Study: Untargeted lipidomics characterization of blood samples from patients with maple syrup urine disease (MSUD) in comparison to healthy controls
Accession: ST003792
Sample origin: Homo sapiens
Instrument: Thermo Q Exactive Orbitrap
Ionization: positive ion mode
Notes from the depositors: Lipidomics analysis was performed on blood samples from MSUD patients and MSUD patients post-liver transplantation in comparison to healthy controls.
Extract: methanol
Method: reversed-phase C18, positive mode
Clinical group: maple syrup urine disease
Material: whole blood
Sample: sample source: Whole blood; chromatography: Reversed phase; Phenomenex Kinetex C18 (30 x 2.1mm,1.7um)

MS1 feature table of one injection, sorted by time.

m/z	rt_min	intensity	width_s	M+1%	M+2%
166.0974	1.13	1.4e4	23	-	-
197.1535	1.13	1.0e4	18	-	-
452.2764	1.15	1.4e5	7	25	-
172.1523	1.15	4.6e4	140	-	-
509.3831	1.15	3.3e4	9	-	-
394.2708	1.15	2.5e4	8	-	-
846.5470	1.15	2.3e4	10	-	-
446.3233	1.17	1.2e5	5	-	-
462.2973	1.17	9.4e4	7	-	-
544.4193	1.17	3.3e4	12	-	-
298.3463	1.17	2.6e4	26	-	-
416.3728	1.17	1.5e4	24	-	-
766.5297	1.17	1.5e4	5	-	-
265.1430	1.17	1.3e4	22	-	-
265.2159	1.17	1.2e4	17	-	-
393.2394	1.19	1.2e5	5	-	-
343.1535	1.19	3.1e4	83	-	-
128.0707	1.19	1.2e4	19	-	-
150.0913	1.19	1.2e4	44	-	-
360.2562	1.21	5.3e4	8	-	-
288.2893	1.21	4.3e4	5	-	-
678.4777	1.21	2.7e4	5	-	-
185.0856	1.21	2.0e4	52	-	-
763.3009	1.21	1.6e4	36	-	-
199.9989	1.21	1.4e4	41	-	-
172.1153	1.21	1.4e4	20	-	-
252.1884	1.21	1.3e4	16	-	-
324.2376	1.21	1.3e4	20	-	-
582.2952	1.23	9.6e4	5	-	-
412.3415	1.23	8.5e4	5	-	-
566.3208	1.23	8.0e4	5	23	-
339.2891	1.23	4.6e4	8	-	-
361.2734	1.23	4.5e4	5	-	-
337.2733	1.23	4.2e4	8	-	-
146.0811	1.23	3.0e4	115	-	-
634.4518	1.23	2.9e4	13	-	-
262.1497	1.23	1.7e4	60	-	-
237.1694	1.23	1.5e4	35	-	-
222.0548	1.23	1.4e4	21	-	-
300.2013	1.23	1.2e4	8	-	-
590.4258	1.26	3.0e4	12	-	-
437.2661	1.26	2.5e4	5	-	-
290.2686	1.26	2.1e4	52	-	-
186.1487	1.26	1.7e4	53	-	-
227.1639	1.26	1.3e4	40	-	-
173.1284	1.26	1.2e4	48	-	-
332.3308	1.28	1.7e5	8	26	-
524.2745	1.28	1.0e5	5	26	-
313.1429	1.28	8.5e4	103	25	-
540.2478	1.28	4.4e4	5	-	-
178.1225	1.28	4.2e4	129	-	-
297.0821	1.28	3.9e4	9	-	-
732.5457	1.28	3.8e4	5	-	-
333.2420	1.28	3.2e4	7	-	-
546.3986	1.28	3.0e4	9	-	-
202.1286	1.28	2.9e4	95	-	-
335.1250	1.28	2.0e4	30	-	-
360.1801	1.28	1.6e4	29	-	-
167.0338	1.28	1.5e4	42	-	-
211.1090	1.28	1.3e4	10	-	-
500.2740	1.30	6.4e4	4	-	-
688.5195	1.30	5.3e4	5	-	-
1165.5956	1.30	4.1e4	7	-	-
301.1407	1.30	2.1e4	69	-	-
492.8646	1.30	1.5e4	16	-	-
182.1903	1.30	1.3e4	34	-	-
313.2365	1.30	1.3e4	8	-	-
192.1381	1.30	1.3e4	39	-	-
1167.6055	1.30	1.2e4	7	-	-
515.1341	1.32	2.5e5	4	-	-
422.3234	1.32	2.2e5	4	-	-
666.4330	1.32	1.8e5	5	-	-
570.3550	1.32	1.8e5	8	28	-
267.1716	1.32	1.2e5	71	-	-
644.4932	1.32	6.2e4	7	-	-
508.3395	1.32	5.0e4	8	-	-
269.2107	1.32	2.9e4	108	-	-
386.2722	1.32	2.7e4	7	-	-
199.0010	1.32	2.3e4	78	-	-
239.1639	1.32	2.0e4	32	-	-
458.3476	1.32	1.9e4	8	-	-
326.2533	1.32	1.9e4	32	-	-
208.1331	1.32	1.7e4	43	-	-
221.1228	1.32	1.5e4	44	-	-
237.1483	1.32	1.4e4	43	-	-
244.1905	1.32	1.2e4	10	-	-
600.4671	1.34	8.6e4	6	42	-
878.6397	1.34	3.2e4	23	-	-
327.0775	1.34	2.7e4	80	-	-
218.1075	1.34	2.3e4	17	-	-
922.6655	1.34	2.2e4	20	-	-
394.3012	1.34	1.6e4	42	-	-
286.2738	1.34	1.4e4	13	-	-
1095.6265	1.37	2.2e5	6	59	-
548.3167	1.37	2.0e5	6	57	-
556.4404	1.37	1.0e5	6	-	-
452.2766	1.37	8.1e4	6	-	-
280.1620	1.37	2.1e4	69	-	-
181.1697	1.37	1.8e4	38	-	-
584.3098	1.39	5.8e4	6	-	-
286.2374	1.39	2.1e4	74	-	-
230.1749	1.39	2.1e4	94	-	-
1111.5069	1.41	2.2e5	4	-	-
578.3283	1.41	1.8e5	5	-	-
258.2787	1.41	9.2e4	6	-	-
512.4150	1.41	9.0e4	8	-	-
478.3279	1.41	8.8e4	4	-	-
184.0731	1.41	8.3e4	12	-	-
834.6132	1.41	7.2e4	18	39	-
281.2946	1.41	7.2e4	6	-	-
760.2209	1.41	3.3e4	38	-	-
514.3760	1.41	3.2e4	20	-	-
604.4060	1.41	3.0e4	8	-	-
281.2471	1.41	2.3e4	47	-	-
155.1065	1.41	2.3e4	56	-	-
981.2775	1.41	2.2e4	40	-	-
158.1175	1.41	1.9e4	73	-	-
134.1175	1.41	1.7e4	47	-	-
282.2786	1.43	2.6e5	6	21	-
580.3597	1.43	2.5e5	5	-	-
448.3385	1.43	2.5e5	5	-	-
790.5871	1.43	1.1e5	18	43	-
468.3889	1.43	7.5e4	16	-	-
600.3258	1.43	6.8e4	4	-	-
424.3626	1.43	5.6e4	22	-	-
369.1242	1.43	3.7e4	83	-	-
879.6419	1.43	3.3e4	12	-	-
255.1588	1.43	2.8e4	82	-	-
368.2637	1.43	2.4e4	56	-	-
231.1588	1.43	2.4e4	44	-	-
269.1743	1.43	2.4e4	12	-	-
368.2916	1.43	2.3e4	17	-	-
772.2722	1.43	2.1e4	43	-	-
260.1487	1.43	2.0e4	38	-	-
226.1110	1.43	1.8e4	18	-	-
246.2425	1.43	1.6e4	17	-	-
173.0920	1.43	1.5e4	62	-	-
548.2950	1.45	2.7e5	6	-	-
341.3043	1.45	2.0e5	5	-	-
746.5608	1.45	1.3e5	18	33	-
462.2970	1.45	1.1e5	4	-	-
734.2499	1.45	6.5e4	7	41	-
415.3200	1.45	5.8e4	5	-	-
176.1392	1.45	5.6e4	57	-	-
154.0442	1.45	4.3e4	70	-	-
202.1799	1.45	3.9e4	114	-	-
246.1697	1.45	3.2e4	101	-	-
403.2320	1.45	2.6e4	39	-	-
828.5364	1.45	2.6e4	7	-	-
199.1327	1.45	2.3e4	70	-	-
242.2839	1.45	1.9e4	31	-	-
218.1385	1.45	1.8e4	10	-	-
193.1222	1.45	1.6e4	66	-	-
154.0862	1.45	1.6e4	58	-	-
200.1643	1.45	1.6e4	60	-	-
625.2364	1.45	1.5e4	16	-	-
284.3307	1.47	2.1e5	8	22	-
469.3883	1.47	2.1e5	7	35	-
313.2731	1.47	1.7e5	9	-	-
702.5350	1.47	1.6e5	20	-	-
538.3133	1.47	1.4e5	5	-	-
436.2816	1.47	1.3e5	4	-	-
152.0472	1.47	1.2e5	90	-	-
207.1589	1.47	4.2e4	139	-	-
227.2231	1.47	3.1e4	81	-	-
723.4639	1.47	2.3e4	10	-	-
389.1110	1.47	2.1e4	17	-	-
166.1589	1.47	1.9e4	46	-	-
268.1749	1.47	1.9e4	50	-	-
536.3892	1.47	1.8e4	26	-	-
212.0972	1.47	1.6e4	39	-	-
209.1171	1.47	1.5e4	55	-	-
658.5089	1.49	2.2e5	18	37	9
402.3574	1.49	2.0e5	7	29	-
464.3131	1.49	1.5e5	9	-	-
339.2890	1.49	1.4e5	7	-	-
638.3657	1.49	8.9e4	7	40	-
521.4194	1.49	7.9e4	9	43	-
580.4070	1.49	6.3e4	7	-	-
539.4299	1.49	4.9e4	8	-	-
380.3366	1.49	2.9e4	31	-	-
293.2470	1.49	2.5e4	5	-	-
552.3289	1.52	2.3e5	7	-	-
572.3705	1.52	1.7e5	5	30	-
302.3049	1.52	1.3e5	8	19	-
326.3777	1.52	1.1e5	8	-	-
622.4071	1.52	9.2e4	7	34	-
309.2418	1.52	4.6e4	5	-	-
636.3859	1.52	3.0e4	10	-	-
635.4118	1.52	2.9e4	30	-	-
277.2159	1.52	2.0e4	8	-	-
502.2900	1.54	1.9e5	5	24	-
692.4487	1.54	3.5e4	5	-	-
476.3576	1.54	2.9e4	23	-	-
919.5355	1.54	1.6e4	8	-	-
504.3412	1.56	1.1e5	4	-	-
666.3967	1.56	8.8e4	5	-	-
311.2940	1.56	4.6e4	52	-	-
459.3074	1.56	4.3e4	47	-	-
916.5163	1.56	3.7e4	14	51	-
445.3090	1.56	3.5e4	8	-	-
503.3336	1.56	3.2e4	26	-	-
636.1026	1.56	2.9e4	5	-	-
554.1751	1.56	2.4e4	56	-	-
430.3889	1.56	2.2e4	10	-	-
223.1690	1.56	2.2e4	79	-	-
1056.2946	1.56	2.1e4	51	-	-
432.2373	1.56	1.7e4	12	-	-
388.2875	1.58	1.4e5	7	23	-
578.3448	1.58	1.0e5	7	-	-
670.3798	1.58	4.5e4	9	-	-
397.3095	1.58	3.6e4	9	-	-
335.1248	1.58	2.4e4	10	-	-
421.2241	1.58	2.3e4	21	-	-
445.2328	1.58	2.2e4	10	-	-
699.1825	1.58	1.9e4	8	-	-
508.4564	1.58	1.8e4	16	-	-
385.2941	1.58	1.6e4	8	-	-
706.4644	1.60	1.3e5	5	-	-
440.3722	1.60	7.8e4	5	-	-
377.3257	1.60	7.7e4	38	-	-
311.1036	1.60	4.5e4	30	-	-
918.5313	1.60	3.3e4	24	-	-
464.4306	1.60	2.8e4	41	-	-
394.3013	1.60	2.3e4	10	-	-
239.1640	1.60	2.1e4	24	-	-
365.1356	1.60	1.9e4	42	-	-
580.3605	1.63	1.8e5	7	28	-
536.3343	1.63	1.1e5	5	-	-
350.3260	1.63	1.0e5	34	23	42
506.3603	1.63	6.6e4	5	-	-
704.4467	1.63	5.8e4	8	-	-
562.8340	1.63	4.8e4	5	-	-
417.3357	1.63	4.8e4	8	-	-
760.5782	1.63	3.9e4	10	-	-
402.3210	1.63	3.9e4	37	-	-
480.1567	1.63	3.3e4	13	-	-
464.3731	1.63	3.0e4	8	-	-
678.3967	1.63	3.0e4	5	-	-
758.5668	1.63	1.7e4	12	-	-
790.5233	1.63	1.6e4	9	-	-
468.3080	1.65	1.4e5	4	-	-
680.4122	1.65	1.1e5	5	-	-
360.3620	1.65	1.1e5	8	26	-
506.3238	1.65	1.0e5	4	-	-
379.2370	1.65	6.3e4	5	-	-
610.5032	1.65	6.3e4	17	-	-
593.4764	1.65	4.6e4	16	-	-
716.5520	1.65	3.9e4	7	-	-
463.1299	1.65	3.4e4	16	-	-
421.3518	1.65	2.5e4	27	-	-
197.1170	1.65	1.9e4	51	-	-
336.3103	1.65	1.6e4	23	-	-
330.3361	1.67	2.6e5	5	-	-
394.3523	1.67	2.2e5	31	23	-
251.0464	1.67	8.9e4	33	-	-
672.5244	1.67	7.6e4	7	-	-
450.2763	1.67	5.3e4	22	-	-
399.3078	1.67	5.0e4	38	-	-
415.2815	1.67	4.0e4	35	-	-
363.1712	1.67	3.0e4	21	-	-
241.2159	1.67	2.0e4	77	-	-
319.2838	1.67	1.5e4	13	-	-
310.2220	1.67	1.5e4	12	-	-
618.3777	1.69	2.2e5	5	-	-
531.2731	1.69	1.5e5	4	-	-
684.3950	1.69	1.5e5	8	40	-
450.3544	1.69	1.3e5	4	-	-
900.5213	1.69	1.1e5	13	-	-
628.4977	1.69	1.0e5	8	38	-
333.2994	1.69	7.1e4	30	-	-
562.3499	1.69	6.8e4	4	-	-
606.3760	1.69	5.8e4	5	-	-
443.3338	1.69	3.7e4	35	-	-
470.3496	1.69	2.8e4	30	-	-
420.4041	1.69	2.3e4	9	-	-
275.2577	1.69	2.0e4	16	-	-
832.2394	1.69	2.0e4	69	-	-
378.3290	1.69	2.0e4	21	-	-
902.5366	1.71	1.4e5	12	53	-
584.4720	1.71	1.3e5	9	34	-
371.2552	1.71	3.8e4	29	-	-
620.3897	1.71	3.1e4	16	-	-
890.5001	1.71	2.8e4	10	-	-
230.1388	1.71	1.9e4	59	-	-
564.3652	1.73	1.5e5	7	-	-
540.4462	1.73	1.3e5	9	36	-
300.2892	1.73	1.2e5	7	-	-
289.2733	1.73	3.9e4	47	-	-
213.1594	1.73	3.2e4	95	-	-
301.2369	1.73	2.4e4	30	-	-
387.3098	1.73	2.4e4	16	-	-
272.2580	1.73	2.2e4	21	-	-
228.1593	1.73	1.9e4	54	-	-
170.1731	1.73	1.9e4	56	-	-
262.1646	1.73	1.9e4	16	-	-
496.4199	1.76	1.8e5	10	25	-
608.3910	1.76	1.6e5	9	-	-
140.0680	1.76	1.5e5	5	-	-
698.5189	1.76	1.4e5	8	46	-
420.3312	1.76	1.0e5	17	28	-
194.1174	1.76	1.0e5	94	-	-
274.2736	1.76	9.2e4	108	-	-
355.2817	1.76	9.1e4	25	-	-
278.2451	1.76	6.6e4	4	-	-
676.4529	1.76	5.9e4	9	-	-
210.1002	1.76	5.6e4	58	-	-
245.1856	1.76	5.4e4	122	-	-
311.2558	1.76	5.3e4	18	-	-
805.5401	1.76	4.6e4	5	-	-
151.0964	1.76	4.3e4	112	-	-
171.1379	1.76	4.3e4	44	-	-
173.0781	1.76	4.2e4	69	-	-
369.2990	1.76	3.7e4	21	-	-
193.1433	1.76	3.4e4	118	-	-
301.1405	1.76	3.2e4	7	-	-
331.0016	1.76	3.1e4	77	-	-
429.2395	1.76	3.0e4	10	-	-
504.3895	1.76	2.9e4	10	-	-
237.1847	1.76	2.8e4	100	-	-
170.1174	1.76	2.8e4	81	-	-
844.4953	1.76	2.7e4	16	-	-
302.1958	1.76	2.6e4	80	-	-
277.1278	1.76	2.5e4	83	-	-
240.2319	1.76	2.5e4	63	-	-
243.1951	1.76	1.9e4	8	-	-
452.3127	1.78	2.0e5	5	-	-
452.3939	1.78	1.2e5	13	28	-
739.5448	1.78	9.4e4	7	61	-
892.5158	1.78	9.1e4	10	66	-
901.5250	1.78	4.6e4	18	-	-
703.4738	1.78	4.1e4	8	-	-
846.5102	1.78	3.5e4	18	-	-
719.4487	1.78	3.4e4	5	-	-
686.2021	1.78	3.3e4	129	-	-
306.2997	1.78	3.1e4	46	-	-
445.2327	1.78	2.8e4	29	-	-
425.2872	1.78	2.6e4	13	-	-
472.3991	1.78	2.5e4	17	-	-
256.1753	1.78	2.5e4	68	-	-
335.2207	1.78	2.2e4	10	-	-
504.3052	1.80	2.7e5	5	-	-
341.3045	1.80	1.2e5	8	-	-
408.3679	1.80	9.3e4	14	-	-
874.5057	1.80	7.9e4	20	43	-
312.3620	1.80	7.7e4	12	-	-
590.3800	1.80	7.4e4	7	49	-
251.2001	1.80	3.8e4	26	-	-
634.4072	1.80	3.1e4	14	-	-
808.5665	1.82	1.3e5	5	-	-
592.3967	1.82	7.4e4	7	-	-
898.5054	1.82	3.6e4	16	-	-
518.4050	1.82	2.9e4	7	-	-
508.3394	1.84	1.8e5	5	28	-
664.4539	1.84	1.3e5	9	-	-
617.4745	1.84	1.3e5	7	32	-
703.5378	1.84	1.1e5	5	-	-
327.2268	1.84	1.1e5	5	-	-
653.5454	1.84	9.2e4	9	-	-
412.3893	1.84	4.6e4	5	-	-
354.3359	1.84	4.3e4	8	-	-
820.4949	1.84	3.7e4	10	-	-
377.2281	1.84	2.7e4	16	-	-
826.4838	1.84	2.2e4	12	-	-
290.2687	1.84	2.2e4	7	-	-
295.1513	1.84	2.1e4	9	-	-
385.3784	1.87	2.2e5	9	23	-
846.5474	1.87	1.8e5	9	60	-
612.5195	1.87	1.7e5	8	36	-
904.5524	1.87	1.3e5	7	41	-
595.4923	1.87	1.2e5	9	38	-
884.5265	1.87	9.9e4	16	61	-
577.4821	1.87	8.4e4	8	30	-
316.3206	1.87	4.7e4	20	-	-
297.2897	1.87	4.0e4	18	-	-
802.4847	1.87	4.0e4	21	44	-
548.4077	1.87	3.8e4	7	-	-
570.4222	1.87	3.8e4	8	-	-
364.3416	1.87	3.5e4	11	-	-
633.4484	1.87	3.2e4	7	-	-
854.5150	1.87	2.9e4	13	-	-
848.5253	1.87	2.8e4	17	-	-
391.3411	1.87	2.7e4	12	-	-
353.3410	1.87	2.6e4	8	-	-
872.5259	1.87	2.6e4	7	-	-
370.3678	1.87	2.4e4	9	-	-
167.1065	1.87	2.2e4	90	-	-
413.3235	1.87	2.2e4	8	-	-
253.1428	1.87	2.2e4	16	-	-
274.1706	1.87	1.9e4	14	-	-
241.1796	1.87	1.8e4	13	-	-
804.5003	1.89	1.9e5	9	55	26
282.2788	1.89	1.7e5	5	-	-
762.5262	1.89	9.3e4	7	-	-
279.2315	1.89	7.4e4	20	-	-
232.1730	1.89	5.2e4	12	-	-
598.4872	1.89	4.4e4	5	-	-
526.3953	1.89	3.5e4	7	-	-
559.4715	1.89	2.7e4	16	-	-
190.1258	1.91	1.5e5	42	-	-
